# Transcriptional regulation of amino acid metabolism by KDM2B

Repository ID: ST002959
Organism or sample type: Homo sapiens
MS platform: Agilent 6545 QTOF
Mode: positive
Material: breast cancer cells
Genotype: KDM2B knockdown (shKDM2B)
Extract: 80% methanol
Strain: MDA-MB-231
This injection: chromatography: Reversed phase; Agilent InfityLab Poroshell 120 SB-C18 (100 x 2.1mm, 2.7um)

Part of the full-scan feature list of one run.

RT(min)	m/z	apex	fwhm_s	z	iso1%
11.51	304.2476	2.1e5	26	-	-
11.52	304.9270	1.7e5	315	-	-
11.53	231.1582	3.7e5	5	-	-
11.53	276.2166	1.9e5	3	-	-
11.54	183.1485	8.1e5	6	1	9
11.54	420.3188	2.6e5	83	-	-
11.54	645.3704	2.3e5	4	2	67
11.55	91.0565	2.4e5	8	-	-
11.55	504.3191	2.3e5	6	-	-
11.57	181.0377	5.6e5	42	-	-
11.60	105.0700	8.3e5	25	1	9
11.60	569.9809	2.0e5	6	3	94
11.62	217.1428	3.5e5	5	-	-
11.62	203.1273	2.5e5	6	-	-
11.62	220.1539	2.3e5	7	-	-
11.62	355.2012	1.9e5	5	-	-
11.65	91.0394	2.4e5	12	-	-
11.67	197.1642	5.8e5	6	-	-
11.67	211.0961	3.5e5	5	-	-
11.67	177.0904	3.4e5	3	-	-
11.67	111.1170	2.2e5	3	-	-
11.67	97.1014	2.1e5	8	-	-
11.70	288.2160	2.7e5	5	-	-
11.74	144.1381	4.6e5	5	-	-
11.74	217.0655	1.9e5	4	-	-
11.75	266.1952	3.7e5	4	-	-
11.75	143.1064	3.3e5	8	-	-
11.75	294.2267	2.0e5	4	-	-
11.75	249.1693	1.9e5	4	-	-
11.76	548.3448	1.9e5	6	1	34
11.77	858.9431	1.7e5	5	2	73
11.79	191.0233	1.7e5	139	-	-
11.80	145.9895	6.3e5	475	-	-
11.81	691.3779	2.5e5	6	3	122
11.81	229.1430	2.3e5	8	-	-
11.81	184.1689	2.2e5	6	-	-
11.81	1036.5629	1.9e5	4	2	108
11.82	391.2701	8.9e5	6	1	24
11.82	244.1904	6.3e5	5	1	15
11.82	276.1797	5.2e5	6	-	-
